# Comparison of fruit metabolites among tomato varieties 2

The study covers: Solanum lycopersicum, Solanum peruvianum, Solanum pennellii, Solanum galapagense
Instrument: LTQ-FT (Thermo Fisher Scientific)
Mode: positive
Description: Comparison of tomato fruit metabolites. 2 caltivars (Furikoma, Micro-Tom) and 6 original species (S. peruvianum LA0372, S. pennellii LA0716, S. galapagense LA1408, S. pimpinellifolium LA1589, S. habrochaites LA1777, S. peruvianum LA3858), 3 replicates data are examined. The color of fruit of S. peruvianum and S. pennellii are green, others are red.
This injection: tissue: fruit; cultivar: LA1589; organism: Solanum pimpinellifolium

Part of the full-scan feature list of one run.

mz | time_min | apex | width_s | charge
810.377 | 26.62 | 1.7e4 | 62 | -
1120.726 | 26.62 | 8.7e3 | 50 | -
432.241 | 26.66 | 3.2e4 | 12 | -
289.071 | 26.66 | 3.0e4 | 8 | -
224.186 | 26.66 | 1.7e4 | 28 | -
207.159 | 26.66 | 1.1e4 | 37 | -
266.232 | 26.69 | 3.2e4 | 22 | -
269.811 | 26.69 | 1.1e4 | 37 | -
610.211 | 26.69 | 9.7e3 | 46 | -
249.206 | 26.72 | 3.0e4 | 26 | -
376.042 | 26.79 | 2.3e4 | 21 | -
379.039 | 26.83 | 5.3e4 | 11 | -
324.207 | 26.83 | 6.5e3 | 16 | -
469.353 | 26.86 | 2.5e4 | 19 | -
908.430 | 26.86 | 2.4e4 | 25 | 1
607.264 | 26.86 | 6.1e3 | 29 | -
236.184 | 26.90 | 5.5e4 | 27 | -
224.186 | 26.90 | 1.7e4 | 33 | -
294.264 | 26.90 | 9.5e3 | 43 | -
540.612 | 26.94 | 7.9e4 | 50 | 3
266.232 | 26.94 | 4.0e4 | 31 | -
539.623 | 26.94 | 1.3e4 | 13 | -
1124.679 | 26.94 | 1.2e4 | 49 | -
1101.660 | 26.94 | 6.5e3 | 25 | -
541.281 | 27.01 | 2.3e4 | 41 | -
475.290 | 27.04 | 5.4e4 | 8 | -
239.212 | 27.04 | 1.9e4 | 86 | -
195.088 | 27.04 | 1.2e4 | 39 | -
432.240 | 27.04 | 7.5e3 | 14 | -
381.035 | 27.11 | 1.9e4 | 57 | -
818.912 | 27.11 | 1.4e4 | 131 | -
609.298 | 27.11 | 8.0e3 | 42 | -
223.382 | 27.15 | 8.1e3 | 16 | -
641.249 | 27.18 | 2.3e4 | 10 | -
207.159 | 27.18 | 1.3e4 | 23 | -
545.944 | 27.18 | 1.1e4 | 23 | -
540.603 | 27.18 | 9.0e3 | 21 | -
641.186 | 27.21 | 8.7e4 | 8 | 1
249.206 | 27.21 | 2.8e4 | 43 | -
725.446 | 27.25 | 1.1e4 | 17 | -
198.185 | 27.28 | 1.3e4 | 54 | -
610.273 | 27.32 | 2.6e4 | 280 | -
541.614 | 27.32 | 8.8e3 | 14 | -
359.749 | 27.35 | 1.3e4 | 41 | -
810.878 | 27.38 | 1.2e4 | 121 | -
812.415 | 27.38 | 7.9e3 | 41 | -
541.280 | 27.42 | 2.2e4 | 18 | -
382.029 | 27.42 | 1.2e4 | 56 | -
142.097 | 27.45 | 6.9e4 | 24 | -
1119.724 | 27.45 | 2.2e4 | 191 | -
224.185 | 27.45 | 1.6e4 | 8 | -
381.035 | 27.48 | 1.7e4 | 28 | -
308.000 | 27.48 | 1.6e4 | 216 | -
470.357 | 27.48 | 1.3e4 | 49 | -
539.625 | 27.48 | 1.2e4 | 14 | -
207.159 | 27.48 | 1.2e4 | 98 | -
359.743 | 27.48 | 9.1e3 | 39 | -
1101.657 | 27.48 | 7.5e3 | 12 | -
611.175 | 27.52 | 3.0e4 | 8 | -
269.808 | 27.52 | 1.1e4 | 39 | -
199.029 | 27.55 | 9.0e3 | 57 | -
380.041 | 27.55 | 5.6e3 | 20 | -
266.232 | 27.62 | 3.5e4 | 20 | -
249.206 | 27.62 | 2.9e4 | 31 | -
1103.699 | 27.62 | 1.1e4 | 26 | -
607.264 | 27.62 | 7.7e3 | 37 | -
391.284 | 27.65 | 1.2e4 | 39 | -
378.045 | 27.65 | 6.5e3 | 29 | -
1118.721 | 27.68 | 3.1e4 | 272 | -
551.351 | 27.75 | 1.0e4 | 16 | -
142.098 | 27.79 | 7.0e4 | 8 | -
381.035 | 27.79 | 1.8e4 | 21 | -
143.118 | 27.79 | 1.3e4 | 41 | -
545.943 | 27.79 | 9.9e3 | 31 | -
714.550 | 27.83 | 7.7e3 | 12 | -
539.610 | 27.86 | 1.0e4 | 23 | -
294.264 | 27.86 | 9.7e3 | 45 | -
380.042 | 27.86 | 4.7e3 | 12 | -
539.627 | 27.89 | 1.4e4 | 21 | -
271.188 | 27.93 | 7.9e3 | 49 | -
540.611 | 27.96 | 6.5e4 | 42 | -
1140.652 | 27.96 | 1.1e4 | 33 | -
1120.729 | 27.96 | 9.2e3 | 20 | -
378.043 | 27.99 | 7.8e3 | 70 | -
236.184 | 28.06 | 5.5e4 | 51 | -
376.041 | 28.06 | 2.2e4 | 23 | -
142.098 | 28.13 | 6.2e4 | 12 | -
1125.678 | 28.13 | 6.1e3 | 10 | -
469.353 | 28.16 | 2.9e4 | 75 | 1
1123.675 | 28.16 | 2.1e4 | 163 | -
714.551 | 28.16 | 8.2e3 | 11 | -
546.278 | 28.16 | 6.0e3 | 12 | -
377.045 | 28.16 | 4.9e3 | 12 | -
142.097 | 28.26 | 6.6e4 | 28 | -
249.206 | 28.29 | 3.4e4 | 24 | -
810.378 | 28.29 | 1.6e4 | 129 | -
235.177 | 28.34 | 2.0e4 | 10 | -
416.351 | 28.40 | 5.7e4 | 7 | -
416.352 | 28.43 | 6.1e4 | 5 | -
142.097 | 28.45 | 5.5e4 | 9 | -
485.238 | 28.45 | 2.6e4 | 9 | -
381.035 | 28.48 | 2.2e4 | 108 | -
568.324 | 28.51 | 1.0e4 | 24 | -
610.273 | 28.54 | 2.4e4 | 14 | -
309.997 | 28.54 | 1.5e4 | 104 | -
810.879 | 28.54 | 1.0e4 | 16 | -
610.294 | 28.54 | 9.1e3 | 80 | -
470.356 | 28.54 | 8.6e3 | 18 | -
810.432 | 28.54 | 8.4e3 | 91 | -
267.236 | 28.54 | 6.3e3 | 10 | -
1103.699 | 28.57 | 1.0e4 | 67 | -
359.743 | 28.61 | 9.7e3 | 32 | -
1101.657 | 28.61 | 6.7e3 | 18 | -
142.097 | 28.64 | 6.9e4 | 22 | -
249.206 | 28.64 | 2.8e4 | 23 | -
376.041 | 28.64 | 2.2e4 | 42 | -
378.043 | 28.64 | 7.4e3 | 42 | -
266.232 | 28.67 | 3.3e4 | 14 | -
812.416 | 28.67 | 1.3e4 | 45 | -
810.934 | 28.67 | 6.9e3 | 16 | -
224.185 | 28.74 | 1.4e4 | 16 | -
359.749 | 28.78 | 1.2e4 | 33 | -
236.184 | 28.81 | 5.0e4 | 6 | -
645.290 | 28.81 | 4.8e4 | 10 | -
269.808 | 28.81 | 9.9e3 | 35 | -
235.213 | 28.81 | 3.9e3 | 23 | -
142.097 | 28.88 | 6.2e4 | 10 | -
313.237 | 28.88 | 1.0e4 | 14 | -
539.619 | 28.95 | 1.4e4 | 35 | -
236.184 | 28.98 | 5.8e4 | 14 | -
195.088 | 28.98 | 9.3e3 | 24 | -
612.207 | 28.98 | 7.7e3 | 47 | -
324.207 | 29.02 | 6.8e3 | 27 | -
224.186 | 29.08 | 1.3e4 | 27 | -
198.185 | 29.12 | 1.2e4 | 27 | -
271.188 | 29.12 | 1.1e4 | 19 | -
142.098 | 29.15 | 5.5e4 | 7 | -
236.184 | 29.15 | 5.4e4 | 15 | -
142.097 | 29.21 | 6.3e4 | 23 | -
244.191 | 29.21 | 4.2e4 | 9 | -
414.336 | 29.26 | 3.2e4 | 7 | -
609.290 | 29.33 | 1.7e4 | 84 | -
266.232 | 29.40 | 3.3e4 | 23 | -
249.206 | 29.40 | 3.1e4 | 39 | -
746.377 | 29.40 | 1.9e4 | 23 | -
198.185 | 29.40 | 1.5e4 | 29 | -
236.177 | 29.40 | 4.6e3 | 33 | -
609.269 | 29.43 | 5.5e4 | 16 | -
207.159 | 29.43 | 9.3e3 | 24 | -
470.356 | 29.50 | 8.1e3 | 46 | -
142.097 | 29.54 | 6.8e4 | 31 | -
550.313 | 29.54 | 2.4e4 | 13 | -
143.118 | 29.54 | 1.4e4 | 28 | -
584.263 | 29.57 | 3.2e4 | 11 | -
224.186 | 29.57 | 1.3e4 | 30 | -
235.176 | 29.57 | 4.8e3 | 13 | -
539.616 | 29.64 | 1.6e4 | 27 | -
269.810 | 29.64 | 8.6e3 | 36 | -
1120.727 | 29.68 | 8.3e3 | 26 | -
378.043 | 29.72 | 5.8e3 | 26 | -
207.159 | 29.75 | 1.0e4 | 25 | -
239.212 | 29.79 | 1.5e4 | 87 | -
359.750 | 29.79 | 1.2e4 | 38 | -
609.269 | 29.82 | 5.7e4 | 21 | -
540.938 | 29.82 | 8.6e3 | 11 | -
1101.653 | 29.82 | 5.2e3 | 48 | -
469.353 | 29.86 | 3.5e4 | 180 | -
224.185 | 29.86 | 1.6e4 | 17 | -
1123.633 | 29.86 | 5.9e3 | 19 | -
249.201 | 29.86 | 3.9e3 | 13 | -
142.097 | 29.89 | 5.9e4 | 15 | -
625.254 | 29.89 | 4.9e4 | 10 | 1
381.035 | 29.89 | 2.0e4 | 12 | -
539.625 | 29.89 | 1.2e4 | 21 | -
545.944 | 29.89 | 6.7e3 | 27 | -
249.206 | 29.92 | 3.2e4 | 23 | -
550.313 | 29.92 | 2.3e4 | 8 | -
551.351 | 29.92 | 9.2e3 | 34 | -
610.273 | 29.96 | 2.5e4 | 80 | -
1125.683 | 29.96 | 7.3e3 | 21 | -
266.232 | 30.03 | 3.7e4 | 62 | -
541.280 | 30.03 | 2.7e4 | 122 | -
198.185 | 30.03 | 1.2e4 | 30 | -
1495.779 | 30.03 | 1.0e4 | 25 | -
379.032 | 30.03 | 5.7e3 | 19 | -
391.284 | 30.07 | 9.5e3 | 36 | -
142.098 | 30.10 | 4.7e4 | 15 | -
610.210 | 30.10 | 9.0e3 | 109 | -
377.035 | 30.10 | 5.7e3 | 31 | -
536.334 | 30.14 | 1.9e4 | 6 | -
309.997 | 30.14 | 1.5e4 | 80 | -
142.097 | 30.17 | 6.0e4 | 17 | -
539.615 | 30.21 | 1.2e4 | 8 | -
470.356 | 30.21 | 1.2e4 | 21 | -
207.159 | 30.21 | 1.1e4 | 34 | -
235.176 | 30.21 | 8.4e3 | 51 | -
224.186 | 30.28 | 1.7e4 | 26 | -
289.237 | 30.34 | 2.4e4 | 9 | -
143.101 | 30.34 | 5.6e3 | 10 | -
198.185 | 30.40 | 1.6e4 | 65 | -
